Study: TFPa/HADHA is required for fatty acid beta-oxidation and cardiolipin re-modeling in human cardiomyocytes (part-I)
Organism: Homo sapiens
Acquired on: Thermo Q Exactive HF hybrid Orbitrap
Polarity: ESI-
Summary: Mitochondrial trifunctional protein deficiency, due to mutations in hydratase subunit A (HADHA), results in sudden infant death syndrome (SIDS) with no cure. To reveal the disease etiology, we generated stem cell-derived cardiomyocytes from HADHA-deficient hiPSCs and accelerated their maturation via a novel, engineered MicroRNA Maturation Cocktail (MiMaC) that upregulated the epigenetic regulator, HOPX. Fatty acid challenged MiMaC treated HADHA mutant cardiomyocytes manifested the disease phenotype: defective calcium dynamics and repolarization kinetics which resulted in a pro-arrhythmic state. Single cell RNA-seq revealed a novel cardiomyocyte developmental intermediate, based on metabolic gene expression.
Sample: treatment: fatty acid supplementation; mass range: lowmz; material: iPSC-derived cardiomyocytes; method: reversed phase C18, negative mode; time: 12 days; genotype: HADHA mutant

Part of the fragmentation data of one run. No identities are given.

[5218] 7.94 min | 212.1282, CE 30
92.049/27, 134.027/5,
136.043/17, 141.000/27,
146.097/45, 148.112/100,
156.012/18

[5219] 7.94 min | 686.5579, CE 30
200.200/76, 205.029/71,
220.202/100, 357.825/75,
363.979/73, 411.268/77,
517.914/77

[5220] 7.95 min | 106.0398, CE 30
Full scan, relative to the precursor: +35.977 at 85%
80.030/3, 87.800/3,
92.710/3, 98.884/3,
106.040/100

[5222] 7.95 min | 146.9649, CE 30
92.090/87, 105.347/100

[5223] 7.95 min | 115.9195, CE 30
89.013/30, 99.925/14,
115.919/100

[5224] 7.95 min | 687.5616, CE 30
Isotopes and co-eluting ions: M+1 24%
87.921/36, 166.005/32,
216.967/100, 226.089/36,
340.063/32, 464.455/39,
469.033/43, 634.471/47

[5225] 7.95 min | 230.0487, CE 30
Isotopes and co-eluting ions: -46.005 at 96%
136.452/71, 142.371/79,
142.987/77, 160.198/67,
184.043/100, 220.706/96

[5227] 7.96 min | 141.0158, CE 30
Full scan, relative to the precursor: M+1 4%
100.314/100, 103.907/100

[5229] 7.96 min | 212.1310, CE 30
92.049/29, 136.042/22,
141.001/31, 146.097/43,
148.112/100, 156.012/23

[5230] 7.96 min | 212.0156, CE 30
92.049/32, 136.043/22,
141.001/30, 146.097/47,
148.112/100, 156.011/21,
212.012/7

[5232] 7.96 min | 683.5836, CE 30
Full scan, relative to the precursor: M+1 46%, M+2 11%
110.447/72, 164.691/78,
198.501/81, 220.662/100,
261.918/69

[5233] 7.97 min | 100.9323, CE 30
99.925/77, 100.932/100

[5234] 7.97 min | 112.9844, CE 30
71.926/99, 72.042/88,
73.979/91, 95.003/94,
95.049/98, 106.907/100

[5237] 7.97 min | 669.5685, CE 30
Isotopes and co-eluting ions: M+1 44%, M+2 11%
149.984/80, 191.928/92,
304.254/100, 424.517/88,
552.819/82, 585.732/82

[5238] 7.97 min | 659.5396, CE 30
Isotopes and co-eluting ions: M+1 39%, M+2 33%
76.315/28, 92.394/27,
131.193/27, 197.626/27,
218.728/100, 323.155/26,
345.103/29, 379.108/28

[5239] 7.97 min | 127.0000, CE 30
81.177/95, 97.637/84,
98.826/86, 101.330/100,
101.464/88, 104.621/97,
110.104/88

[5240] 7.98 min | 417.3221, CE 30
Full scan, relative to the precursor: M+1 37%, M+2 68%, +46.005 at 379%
78.861/84, 107.364/91,
127.481/83, 183.328/90,
218.664/84, 220.730/100,
268.947/89

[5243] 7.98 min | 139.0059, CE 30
96.959/100, 139.006/30

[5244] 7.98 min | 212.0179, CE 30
92.049/26, 134.027/6,
136.043/21, 141.000/31,
146.096/51, 148.112/100,
156.011/20

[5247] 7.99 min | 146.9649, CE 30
76.873/94, 91.026/83,
91.977/85, 106.934/92,
113.974/86, 118.058/80,
118.117/95, 123.998/87,
124.882/85, 132.951/100

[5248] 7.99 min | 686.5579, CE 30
304.238/100, 309.517/58,
391.484/60

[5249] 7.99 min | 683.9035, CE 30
214.854/100, 225.123/17,
274.115/16, 380.331/18,
381.288/20

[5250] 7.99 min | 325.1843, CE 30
183.011/3, 188.972/1,
325.185/100

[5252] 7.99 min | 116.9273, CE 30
90.008/2, 99.925/25,
116.927/100

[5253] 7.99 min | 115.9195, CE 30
86.072/7, 89.013/38,
99.924/27, 115.919/100

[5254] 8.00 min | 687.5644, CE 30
283.266/74, 304.246/97,
423.440/46, 424.024/46,
534.596/46, 627.522/100

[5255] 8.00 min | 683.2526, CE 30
115.098/84, 176.995/97,
232.849/81, 479.990/96,
666.461/100

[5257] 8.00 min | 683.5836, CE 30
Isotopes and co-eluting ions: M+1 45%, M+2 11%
77.714/32, 80.015/31,
217.953/100, 468.423/38

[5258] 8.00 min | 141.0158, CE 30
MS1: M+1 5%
73.482/65, 78.708/73,
85.079/65, 87.414/68,
92.206/87, 110.845/80,
141.018/100

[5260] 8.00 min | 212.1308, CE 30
92.049/34, 134.027/6,
136.043/23, 141.000/33,
146.097/47, 148.112/100,
156.012/24

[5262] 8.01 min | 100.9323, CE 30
99.925/65, 100.911/1,
100.932/100

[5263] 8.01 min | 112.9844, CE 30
81.151/100, 86.387/95

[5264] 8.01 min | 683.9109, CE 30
75.190/39, 87.287/34,
91.506/37, 123.985/37,
218.492/49, 218.512/100,
354.069/41, 508.944/38

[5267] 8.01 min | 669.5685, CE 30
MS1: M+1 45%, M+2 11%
71.428/85, 134.752/98,
137.675/81, 219.531/84,
306.223/81, 398.130/88,
587.960/100

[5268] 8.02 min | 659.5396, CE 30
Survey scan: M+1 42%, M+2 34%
144.078/52, 210.119/50,
218.709/71, 218.731/100,
471.893/55

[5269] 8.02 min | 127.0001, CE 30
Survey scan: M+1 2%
78.623/100, 90.998/96,
112.332/94

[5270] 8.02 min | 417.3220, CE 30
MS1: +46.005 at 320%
78.872/98, 87.007/98,
113.963/100, 172.149/98,
253.892/86

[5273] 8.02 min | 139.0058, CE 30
96.959/100, 139.006/38

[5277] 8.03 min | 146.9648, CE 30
77.997/83, 128.103/100

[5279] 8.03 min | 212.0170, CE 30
92.049/30, 136.043/23,
141.000/29, 146.097/45,
148.112/100, 156.012/19

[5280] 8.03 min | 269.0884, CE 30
120.886/48, 159.014/100,
187.010/62, 209.065/71,
236.868/56

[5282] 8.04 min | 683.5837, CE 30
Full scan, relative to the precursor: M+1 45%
101.491/48, 113.662/48,
121.207/45, 211.339/48,
219.448/100, 256.214/49,
608.855/51

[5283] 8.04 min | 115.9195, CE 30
80.985/10, 89.013/60,
99.924/64, 115.919/100

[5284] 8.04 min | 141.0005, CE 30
70.438/87, 71.913/80,
76.797/100, 79.515/88,
84.262/82, 100.216/83

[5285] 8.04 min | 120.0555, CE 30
107.891/5, 113.078/5,
118.021/5, 120.055/100

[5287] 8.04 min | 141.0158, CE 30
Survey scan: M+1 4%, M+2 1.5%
75.934/25, 141.019/100

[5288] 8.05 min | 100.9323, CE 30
99.925/72, 100.932/100

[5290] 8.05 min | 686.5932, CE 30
92.158/59, 105.691/72,
137.526/60, 140.918/78,
154.695/71, 220.697/90,
220.718/100, 557.214/86,
582.099/80

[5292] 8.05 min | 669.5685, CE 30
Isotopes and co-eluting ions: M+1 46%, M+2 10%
138.218/73, 170.400/81,
219.661/100, 271.681/67,
275.501/86

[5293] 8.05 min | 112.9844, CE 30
77.526/84, 97.366/77,
110.826/100

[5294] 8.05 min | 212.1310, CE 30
92.049/29, 134.027/5,
136.043/23, 141.000/28,
146.096/43, 148.112/100,
156.011/21

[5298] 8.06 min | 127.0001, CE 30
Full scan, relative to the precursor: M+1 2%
71.023/91, 100.218/100,
103.242/84, 110.595/93,
121.593/99

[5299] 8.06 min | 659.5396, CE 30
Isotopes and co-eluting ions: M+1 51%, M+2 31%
90.027/20, 186.087/21,
216.953/100, 267.716/20,
325.677/20, 481.300/90

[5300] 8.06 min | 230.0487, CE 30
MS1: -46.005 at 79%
81.834/51, 143.322/57,
148.445/62, 172.817/70,
178.709/58, 184.043/100,
220.705/78

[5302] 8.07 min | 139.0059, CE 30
76.816/4, 96.959/100,
139.006/38

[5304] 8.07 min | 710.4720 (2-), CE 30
152.995/14, 253.217/34,
279.233/100, 280.236/6,
415.226/9

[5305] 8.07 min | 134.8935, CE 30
102.139/1, 113.693/1,
134.894/100

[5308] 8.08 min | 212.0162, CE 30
92.049/27, 134.027/5,
136.043/21, 141.001/33,
146.096/45, 148.112/100,
156.012/21

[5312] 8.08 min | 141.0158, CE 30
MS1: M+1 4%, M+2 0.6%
89.140/100

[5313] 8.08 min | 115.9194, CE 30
89.013/72, 96.511/11,
109.777/11, 115.919/100

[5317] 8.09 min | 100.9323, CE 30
99.925/78, 100.932/100

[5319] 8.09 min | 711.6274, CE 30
78.958/7, 152.995/19,
253.217/36, 254.220/15,
279.233/100, 280.236/57,
281.239/11, 415.225/9,
416.228/5, 651.642/20

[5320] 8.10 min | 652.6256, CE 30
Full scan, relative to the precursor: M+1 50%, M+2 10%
82.836/66, 135.308/79,
220.698/100, 224.591/88,
269.337/74, 291.418/66,
388.721/65, 523.369/81

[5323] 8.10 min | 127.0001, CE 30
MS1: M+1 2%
71.454/82, 82.441/100

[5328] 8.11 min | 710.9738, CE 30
152.995/16, 253.217/37,
254.220/6, 279.233/100,
280.236/21, 392.390/7,
393.394/17, 394.397/10,
415.226/10, 650.637/59

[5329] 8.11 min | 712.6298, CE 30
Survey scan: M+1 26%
75.907/17, 279.234/43,
280.236/92, 281.238/29,
303.214/20, 304.242/37,
361.106/18, 394.396/20,
434.967/21, 652.649/100

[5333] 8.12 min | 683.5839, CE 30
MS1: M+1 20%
111.014/22, 207.953/23,
304.256/29, 440.761/26,
466.355/22, 505.320/100,
562.995/25, 637.419/35

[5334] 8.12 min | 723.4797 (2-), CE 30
152.995/9, 279.233/100,
280.237/6, 415.226/11

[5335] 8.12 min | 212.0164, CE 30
92.049/26, 134.027/5,
136.043/23, 141.000/30,
146.097/44, 148.112/100,
156.011/19, 212.013/7

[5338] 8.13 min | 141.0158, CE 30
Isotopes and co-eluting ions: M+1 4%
93.790/100, 112.298/92

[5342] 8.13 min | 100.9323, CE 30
78.897/1, 83.163/2,
99.404/1, 100.932/100

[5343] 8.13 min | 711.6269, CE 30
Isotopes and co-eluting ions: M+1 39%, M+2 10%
152.995/20, 253.217/38,
254.221/17, 279.233/100,
280.237/55, 393.393/22,
394.397/20, 395.399/13,
650.643/13, 651.640/79

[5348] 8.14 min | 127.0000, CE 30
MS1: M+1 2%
94.202/100, 115.186/95

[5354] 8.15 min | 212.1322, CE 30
92.049/29, 134.027/6,
136.043/19, 141.000/32,
146.096/45, 148.112/100,
156.011/21

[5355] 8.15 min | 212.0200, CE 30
92.049/31, 134.027/7,
136.043/21, 141.001/32,
146.096/45, 148.112/100,
156.011/22

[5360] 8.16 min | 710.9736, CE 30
152.995/9, 237.222/8,
253.218/18, 279.233/50,
280.237/11, 392.390/11,
393.393/28, 394.397/20,
649.635/10, 650.637/100

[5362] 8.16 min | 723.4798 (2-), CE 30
152.995/9, 279.233/100,
280.237/6, 415.226/13

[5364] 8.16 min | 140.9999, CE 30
80.356/87, 110.011/96,
125.364/100

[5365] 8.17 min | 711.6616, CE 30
152.995/7, 253.218/8,
279.233/52, 280.236/31,
393.392/9, 394.398/18,
395.400/8, 415.227/5,
650.643/8, 651.640/100

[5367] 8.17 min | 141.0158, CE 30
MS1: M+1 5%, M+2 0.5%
70.972/35, 122.250/45,
138.330/45, 141.020/100

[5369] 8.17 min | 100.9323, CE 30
90.065/1, 100.932/100

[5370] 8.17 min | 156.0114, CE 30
78.972/2, 92.049/37,
156.011/100

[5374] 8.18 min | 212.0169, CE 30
92.049/31, 136.043/25,
141.000/29, 146.096/46,
148.112/100, 156.011/20

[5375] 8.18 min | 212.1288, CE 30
92.049/29, 136.043/20,
141.001/29, 146.097/43,
148.112/100, 156.011/17

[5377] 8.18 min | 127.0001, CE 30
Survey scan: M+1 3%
90.662/79, 121.330/100

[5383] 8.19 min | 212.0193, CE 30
92.049/27, 134.027/5,
136.043/20, 141.000/27,
146.096/42, 148.112/100,
156.011/20

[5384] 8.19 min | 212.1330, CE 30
92.049/26, 136.043/21,
141.001/25, 146.097/43,
148.112/100, 156.012/20

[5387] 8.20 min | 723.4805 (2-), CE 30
152.995/10, 279.233/100,
280.236/19, 415.226/13

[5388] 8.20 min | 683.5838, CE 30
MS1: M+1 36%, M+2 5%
75.680/27, 83.702/23,
96.217/28, 135.755/28,
216.452/27, 217.557/100,
261.581/27, 397.651/29,
505.324/54

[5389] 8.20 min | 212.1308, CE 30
92.049/30, 136.043/22,
141.000/31, 146.096/47,
148.112/100, 156.012/19

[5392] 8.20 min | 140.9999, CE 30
91.860/69, 95.095/73,
97.048/91, 102.969/84,
104.013/92, 113.007/100,
114.902/70, 133.091/93

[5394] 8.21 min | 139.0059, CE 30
96.959/100, 99.976/5,
109.331/5, 113.662/5,
120.190/5, 139.006/36

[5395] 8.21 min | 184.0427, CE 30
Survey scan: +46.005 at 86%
76.969/5, 94.979/2,
121.086/1, 142.040/1,
157.051/2, 166.033/15,
182.027/1, 184.043/100

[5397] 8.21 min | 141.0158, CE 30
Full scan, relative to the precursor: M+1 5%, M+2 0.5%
114.009/45, 125.036/47,
127.921/47, 141.020/100

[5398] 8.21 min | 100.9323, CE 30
84.321/1, 97.198/1,
98.197/1, 100.932/100

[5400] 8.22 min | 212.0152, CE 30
92.049/28, 134.027/7,
136.043/23, 141.000/29,
146.096/42, 148.112/100,
156.011/19

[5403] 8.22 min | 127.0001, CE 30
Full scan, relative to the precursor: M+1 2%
104.389/100

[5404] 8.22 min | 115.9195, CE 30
89.013/53, 99.924/20,
115.919/100

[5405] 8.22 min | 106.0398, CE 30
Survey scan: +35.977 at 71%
96.400/4, 97.797/4,
106.040/100

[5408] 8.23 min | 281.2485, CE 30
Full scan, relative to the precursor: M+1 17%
149.010/1, 281.249/100
